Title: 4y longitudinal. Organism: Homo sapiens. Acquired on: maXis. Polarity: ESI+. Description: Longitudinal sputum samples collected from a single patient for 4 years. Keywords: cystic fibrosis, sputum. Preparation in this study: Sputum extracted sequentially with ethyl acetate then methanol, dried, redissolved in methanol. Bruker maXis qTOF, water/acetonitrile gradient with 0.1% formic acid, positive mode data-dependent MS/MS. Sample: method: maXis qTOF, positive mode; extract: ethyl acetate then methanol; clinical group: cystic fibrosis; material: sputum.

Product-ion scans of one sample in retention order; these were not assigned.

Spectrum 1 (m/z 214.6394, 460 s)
- over 50%: 131.0027
- 15 to 50%: 159.1240 146.9130 192.0692 149.0099 125.9868 211.0108 142.9835 158.9284 197.1246 97.9905 100.9919 212.0789 153.0105 132.9932 132.9060 174.1205 137.1379

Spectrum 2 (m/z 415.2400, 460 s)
- over 50%: 313.2078 331.2170 295.1963
- 15 to 50%: 339.2212 413.3267 137.0167 332.2237
- up to 15%: 340.2372 349.2342 321.2137 314.2116 367.1921 296.2001 297.2324 343.1865 319.1975 161.0124 211.9370

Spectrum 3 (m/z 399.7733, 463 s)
- over 50%: 321.2125 313.2092 339.2238
- 15 to 50%: 332.2279 331.2190 357.2353 359.2269 262.1583 379.7877 163.0316 378.2727 340.2368 262.9193 295.1977 184.0758 198.9675 370.2453 376.0233

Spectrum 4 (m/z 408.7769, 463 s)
- over 50%: 184.0748
- 15 to 50%: 264.2727 292.9044 324.8992 318.1581 331.2208 151.1526 321.8893 395.8521 369.2726 269.9163 274.9025 344.1937 364.1397 119.0831 255.1011 281.0343 163.0111

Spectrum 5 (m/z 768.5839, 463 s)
- over 50%: 184.0742
- 15 to 50%: 707.5006 627.5418 725.5074
- up to 15%: 504.3391 710.5256 766.5693 186.0871 711.5637 157.1219 288.9328 584.5231 761.6148 709.5151 727.4953 484.3176 580.5315 678.7721

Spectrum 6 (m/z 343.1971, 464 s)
- over 50%: 343.1959
- 15 to 50%: 193.0537 183.0319 109.1006 251.0927 229.0773 139.0087 237.0835
- up to 15%: 175.0396 227.0998 137.0330 205.0974 105.0013 121.1027 269.1499 133.0804 176.0534 215.1097

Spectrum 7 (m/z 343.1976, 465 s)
- over 50%: 343.1973
- 15 to 50%: 183.0305 110.9774 157.1069 223.0422 225.1187 199.0658 245.8663 130.9994 182.0612 186.9242 211.0713 109.0944 119.0210 231.0941 135.1154 185.1327 270.8915

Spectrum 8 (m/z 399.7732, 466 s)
- over 50%: 339.2245 343.1893 343.1950 313.2086 357.2276
- 15 to 50%: 321.2135 331.2158 295.2021 361.2042 340.2305 241.1581 357.1522 240.0992 304.1864 331.9720 137.1286 184.0746 300.9254

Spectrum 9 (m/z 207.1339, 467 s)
- over 50%: 131.0034 140.9608 100.9919 139.0205 125.9859
- 15 to 50%: 93.0714 165.9720 98.9582 201.9516 162.0748 185.0812
- up to 15%: 84.9581

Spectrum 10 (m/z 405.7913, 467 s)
- over 50%: 184.0756 337.2068 320.1973 321.2111
- 15 to 50%: 319.1988 331.2228 295.1950 338.2138 332.2139 264.2727 274.2858 287.6859 151.0156 364.2650 339.2355 348.9249 244.1467 308.9079

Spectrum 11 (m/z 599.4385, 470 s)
- over 50%: 337.2036 326.2135 338.2113 429.2634
- 15 to 50%: 479.1632 149.0581 448.1456 319.1966 505.3497 208.9460 586.2518 442.8068 597.3532 209.0783 320.1989 339.2272 235.0958 478.3402

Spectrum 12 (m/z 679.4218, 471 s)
- over 50%: 679.4227
- 15 to 50%: 150.1278 184.0673 612.1826 507.0109 386.8990 185.0839 146.9878 547.1804 269.1354 319.2275 536.7834
- up to 15%: 361.9214 600.5045 123.0818 545.1896 579.3333 450.8080

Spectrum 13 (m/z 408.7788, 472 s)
- over 50%: 264.2740 184.0729
- 15 to 50%: 163.0213 295.1953 313.2035 319.1972 389.1492 296.2039 156.9772 387.2827 371.2761 340.2283 121.0961 338.2675 247.1161 337.2018 353.2693 185.0812

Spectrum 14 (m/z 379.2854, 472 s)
- over 50%: 330.9248 294.8995 263.9691 343.1533
- 15 to 50%: 216.9291 259.8754 319.2026 184.0754 98.9839 181.9592 323.1867 229.9821 110.9774 266.9426 316.9133 321.2076 224.9068 198.9142

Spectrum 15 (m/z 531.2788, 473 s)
- over 50%: 119.0853
- 15 to 50%: 263.1295 133.0661 187.1202
- up to 15%: 157.1033 120.0900 184.0746 426.8176 140.1444 161.1008 265.1701 135.0876 163.0391 117.0697 233.1196 101.0259 428.8388 182.1042

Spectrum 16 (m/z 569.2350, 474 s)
- over 50%: 569.2322
- up to 15%: 426.3162 104.1096 492.3820 226.9541 536.2625 548.7969 391.7841 504.3387 308.3345 263.1259 431.8568 390.8589 184.0700 502.3210 239.2519 456.3095 339.2235

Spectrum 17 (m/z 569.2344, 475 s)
- over 50%: 569.2350
- 15 to 50%: 158.9633
- up to 15%: 375.0861 313.2112 499.8751 450.2462 427.3276 339.2272 371.2454 381.9356 319.1884 490.3710 498.3501 125.9980 543.0078 558.4338 109.0279 338.8717

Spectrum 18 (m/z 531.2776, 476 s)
- over 50%: 119.0861
- 15 to 50%: 316.6902 413.3207 471.4876 133.0633 479.2634 184.0757 331.2145 121.0939 404.8635 505.3542 185.1002 301.1015 244.8811 392.8603 352.8804 162.9374 209.0812

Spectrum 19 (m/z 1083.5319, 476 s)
- over 50%: 553.2595
- 15 to 50%: 554.2768 656.1495 891.1780 859.1335 992.6810 691.3099 783.5737 794.6094 1000.9249 555.3201 226.9469 800.7136 851.6597 555.2826 809.5680 553.4972 782.6046

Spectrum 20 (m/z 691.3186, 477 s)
- over 50%: 691.3170
- 15 to 50%: 184.0744 377.2284 373.8999 504.3033 424.8258 688.5237 551.5044 264.2699 430.9970 300.9323 418.8828 119.1070 339.3042 506.2942 338.9597 553.2538 528.8087

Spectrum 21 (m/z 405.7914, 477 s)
- over 50%: 184.0750 264.2711 339.2248
- 15 to 50%: 313.2029 296.1985 295.1897 321.2108 331.2156 337.2018 274.7738 301.8791 104.1106 338.2016 123.0399 163.0213 265.2721 237.1080 298.8748

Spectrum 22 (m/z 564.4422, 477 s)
- over 50%: 104.1080 184.0721
- 15 to 50%: 564.4411 475.3111 226.9559 434.2838 562.3725 123.0465 478.3271 501.6744
- up to 15%: 339.2345 450.8038 374.8202 406.2021 430.8194 469.2733 312.9084 414.8799

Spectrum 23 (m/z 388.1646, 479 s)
- over 50%: 147.1178
- 15 to 50%: 161.1382 305.0548 313.2090 356.1517 365.1384 333.2568 119.0853
- up to 15%: 148.1192 359.8307 133.0962 378.1721 256.8907 306.8929 190.1735 234.9097 331.2135 295.2046

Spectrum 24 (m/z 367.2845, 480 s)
- over 50%: 147.1212 198.8918 269.0277 306.9068 227.1358 148.1192 158.9282 252.2609 297.3559 324.0639 305.0513 277.1178 267.0987 357.0876 364.2422 348.0852
- 15 to 50%: 343.2233 121.0589

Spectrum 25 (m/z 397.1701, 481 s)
- over 50%: 147.1174
- 15 to 50%: 148.1200 339.2220 365.1519 357.2344 133.0992 356.1378 331.2218 356.6522 365.2533 374.1565
- up to 15%: 189.1639 105.0711 271.0750 321.2166 340.2314 374.6545 313.2002

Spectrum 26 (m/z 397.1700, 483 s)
- over 50%: 339.2211 331.2192
- 15 to 50%: 194.9428 358.2399 147.1162 357.2368 367.3788 371.2370 329.0016 330.0276 184.0727 362.0350 340.1919 326.2184 189.1637 261.1603 369.2617 266.2861

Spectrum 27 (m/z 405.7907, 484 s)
- over 50%: 184.0772 339.2248 331.2133 337.2066 295.1978
- 15 to 50%: 319.1939 264.2705 265.2724 322.2189 313.2024 150.0633 342.8842 314.2123 162.9492 387.2631 104.1096 185.0812 376.6526

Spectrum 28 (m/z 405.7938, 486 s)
- over 50%: 184.0746
- 15 to 50%: 337.2026 339.2217 313.2064 385.3464 319.2005 264.2698 331.2150 321.2117 290.1621 338.2132 349.2335 328.7165 321.1541 330.8669 351.9016 295.1990 268.1764

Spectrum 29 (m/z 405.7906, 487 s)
- over 50%: 184.0743 264.2732 337.2061 314.2088
- 15 to 50%: 339.2240 313.2028 385.3362 319.1957 403.1914 357.2342 331.2178 294.6817 321.2098 360.2347 386.3448 338.2053 100.1198 262.2530

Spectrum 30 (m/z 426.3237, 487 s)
- over 50%: 426.3247 220.9381 240.0279 343.1964 339.2189 362.8610
- 15 to 50%: 378.2844 259.1636 246.1566 417.3168 288.9207 295.1978 396.8624 344.8734 381.2607 135.1201 416.3080 405.8773

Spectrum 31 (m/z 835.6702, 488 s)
- over 50%: 835.6776 776.5997
- 15 to 50%: 653.5776 768.6284 460.4512 770.5145 777.6051 288.1553 769.6042 184.0746 577.5176 578.6581 792.5462 693.5933 766.5792 554.3029 774.5578 832.5991

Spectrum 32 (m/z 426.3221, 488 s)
- over 50%: 339.2216 417.8273 331.2201 417.4295 419.8157 364.7438 340.2396 264.1502 426.3282 417.3065 274.1705 313.2006 418.3409 356.8281 243.1371 264.2635 337.2125 295.2030

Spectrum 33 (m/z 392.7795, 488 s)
- over 50%: 339.2229 285.1776 367.1929 378.3192 321.2117
- 15 to 50%: 181.0261 392.7814 281.2145 274.1705 330.9053 267.1767 313.1928 324.2215 184.0754 357.2380 239.1626 135.0021 347.1761

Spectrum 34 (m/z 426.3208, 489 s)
- over 50%: 331.2150 296.2035 332.2232 417.3198 257.2466 339.2217
- 15 to 50%: 314.2147 295.1978 317.1968 350.2422 166.1105 305.2286 396.7831 354.9321 381.2863 220.9418 419.3184 313.2072

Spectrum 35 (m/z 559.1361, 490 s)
- over 50%: 301.2126
- 15 to 50%: 302.2189 559.1357 300.8840 319.2062
- up to 15%: 506.3613 514.1341 162.9400 348.1855 386.4685 513.1210 173.0847 415.1921 378.0251 421.1747 470.8525 485.2553 532.8300

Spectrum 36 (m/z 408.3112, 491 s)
- over 50%: 184.0736
- 15 to 50%: 279.2178 124.9992 235.1142 265.2784 332.2121 163.0267 222.2226 250.1760 178.1245 185.9948 266.2796 267.1833 343.2491 372.2278 337.1885 137.0773 123.0673

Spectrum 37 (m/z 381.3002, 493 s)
- over 50%: 295.1973 313.2096 331.2167 282.8723
- 15 to 50%: 224.0569 255.1392 158.9659 120.9976 209.0783 278.8898 107.9727 113.0331 284.3437 349.2187 104.1056 332.9154 360.2536 214.2612

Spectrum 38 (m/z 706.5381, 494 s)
- over 50%: 184.0745
- up to 15%: 185.0736 348.2969 381.2992 339.2198 278.9097 123.1194 186.0898 195.1068 502.8608 200.9516 381.3252 311.1471 548.8529 571.4183 654.1832 504.3794 585.7892

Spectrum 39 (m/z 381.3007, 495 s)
- over 50%: 112.0249 342.2507 224.0540 131.0019 134.9928 223.0529 363.2478
- 15 to 50%: 360.2501 246.1659 346.2201 114.0277 167.0480 169.1277 323.2762 95.0828 132.0058 351.1404 345.2320

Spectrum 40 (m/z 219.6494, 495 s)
- over 50%: 131.0021 149.0107 98.9741
- 15 to 50%: 112.9909 100.9930 109.1070 100.9724 131.0449 133.0024 91.0511 160.1121 218.0885 130.8263 95.0848 113.9958 100.9239 102.0909 181.9860

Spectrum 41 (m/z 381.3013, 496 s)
- over 50%: 341.2409 359.2509 131.0022 323.2248 340.2360 223.0515
- 15 to 50%: 149.0140 324.2304 326.2386 360.2494 246.0910 342.2354 363.2432 114.0228 321.2123 243.1246 265.1474 112.0277

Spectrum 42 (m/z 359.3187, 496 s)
- over 50%: 95.0852 323.2235 109.1020
- 15 to 50%: 112.9887 325.2580 107.0894 341.3528 342.2433 123.1194 171.9580 121.1027 273.0939 283.1602 273.1367 321.1399 158.9684 341.2415 149.0070

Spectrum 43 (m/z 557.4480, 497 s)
- over 50%: 378.2892
- 15 to 50%: 378.7930
- up to 15%: 379.2980 245.1570 393.7783 426.3101 378.3773 406.8080 413.7902 497.1734 420.1950 408.7854 349.1629 418.3083 419.8116 380.2858 380.7968 427.3235

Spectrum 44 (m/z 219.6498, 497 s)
- over 50%: 131.0009
- 15 to 50%: 149.0119 109.0985 122.9538 112.9908 177.0424 196.0893 209.0898 213.0859 116.9836
- up to 15%: 101.9924 150.0194 157.0820 196.0698 212.0500 186.9405

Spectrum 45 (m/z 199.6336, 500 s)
- over 50%: 156.9638 171.9659 153.0253 95.0848 155.0383
- 15 to 50%: 174.9776 128.1089 165.1577 162.9324 176.9816 138.9595 131.0011 140.9561 159.9787 110.9397 149.0143 130.9401 197.1135

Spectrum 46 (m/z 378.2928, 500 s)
- over 50%: 245.1593 112.0281 223.0504 341.2397
- 15 to 50%: 323.2276 378.2917 359.2472 341.3094 131.0021
- up to 15%: 254.1635 123.1167 342.2430 360.2501 324.2313 149.0132 217.1480 109.1012 205.0415

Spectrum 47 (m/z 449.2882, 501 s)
- over 50%: 381.3012
- 15 to 50%: 149.0216 329.2466 314.1523 382.3082 182.0048 323.2346 363.2592 215.9512 364.8616 256.1225 184.9973 246.9441 115.0757 145.0662 213.1033 240.1301 273.1860

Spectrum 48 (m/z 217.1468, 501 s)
- over 50%: 131.0020
- 15 to 50%: 149.0133 98.9750 118.9984 95.0867 189.1128
- up to 15%: 163.0950 112.9887 121.0961 199.9935 157.9562 176.9841 135.1039 167.0197

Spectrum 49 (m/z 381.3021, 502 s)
- over 50%: 342.2396 359.2530 131.0028 360.2531 323.2277 341.2396
- 15 to 50%: 324.2246 245.1303 125.0236 105.0010 343.2500 225.0488 325.2304 150.0145 112.0275 137.0237 341.3381 203.1355

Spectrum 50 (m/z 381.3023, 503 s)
- over 50%: 131.0033 223.0497 359.2492 323.2342 360.2593 324.2335 342.2343 150.0181
- 15 to 50%: 96.0439 112.0282 132.0447 361.2571 303.1945 329.2254 344.2337 133.0093 349.2224 187.0276

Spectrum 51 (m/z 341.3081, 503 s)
- over 50%: 109.0991 135.1177 97.1030 93.0668 95.0856 177.1510
- 15 to 50%: 121.1027 339.2125 339.1172 162.9451 123.1238 205.2000 341.3124 323.2404 181.0449 151.1501 130.9925 195.0679

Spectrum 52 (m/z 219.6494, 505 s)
- over 50%: 131.0025 149.0114 112.9906
- 15 to 50%: 100.9919 98.9781 173.0349 132.0047 115.0244 164.0852 137.1309 109.0985
- up to 15%: 151.1428 131.1247

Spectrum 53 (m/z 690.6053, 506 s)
- over 50%: 381.2990
- 15 to 50%: 332.2954 382.3061 333.2983
- up to 15%: 226.9619 688.9468 633.7049 378.3386 419.2980 158.9698 444.0850 200.1681 129.9967 184.0759 237.2276 336.2901 479.8256 267.1540

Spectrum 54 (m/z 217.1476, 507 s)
- over 50%: 131.0040
- 15 to 50%: 91.0606 193.1436 107.0091 162.1179 95.0848 174.9698 127.0973 112.9908 107.0853 194.9122 195.9500 131.0221 201.9318 193.2487 195.8637

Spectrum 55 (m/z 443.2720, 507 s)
- over 50%: 359.2472 323.2289 341.2361
- 15 to 50%: 177.0159 324.2417 236.9303 183.0480 135.0576 159.0437 350.2347 339.2203 278.9098 360.2541 181.0315 344.2122 373.2690 223.9616 275.1600

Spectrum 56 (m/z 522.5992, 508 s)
- over 50%: 522.6007
- up to 15%: 348.8617 124.9992 291.1563 219.2186 113.0162 303.2049 322.8610 362.2509 273.1466 470.2050 244.8905 396.9060 422.8305 378.3192 464.3413 464.3885 519.3821

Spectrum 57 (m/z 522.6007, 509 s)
- over 50%: 522.6004
- up to 15%: 270.3219 336.3193 322.8637 125.0014 360.2725 293.1497 320.9010 259.0451 413.7254 262.9322 323.1509 427.8791 277.1576 281.1611 341.2242 441.8441 491.1302

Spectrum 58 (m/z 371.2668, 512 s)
- over 50%: 369.4233 362.2603
- 15 to 50%: 264.2724 362.7657 239.1349 161.1311 368.4247 184.0754 337.1301 222.0150 241.0345 365.9002 265.2738 248.2374 362.3645 249.1130 180.9554 258.0439

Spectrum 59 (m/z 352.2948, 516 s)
- over 50%: 184.0754 264.2703
- 15 to 50%: 265.2719
- up to 15%: 256.2610 185.0766 166.0617 185.0514 147.0843 237.1417 109.1006 350.1975 125.0011 216.9643 186.0762 266.2850 262.2582 257.2653 208.2101

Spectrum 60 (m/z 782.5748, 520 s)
- over 50%: 184.0743
- 15 to 50%: 782.5748 146.9849
- up to 15%: 723.4963 185.0785 725.5687 600.5055 389.3144 390.3105 608.7258 372.9115 599.5056 104.1076 392.3148 441.2377 577.5167 780.5585 253.0961
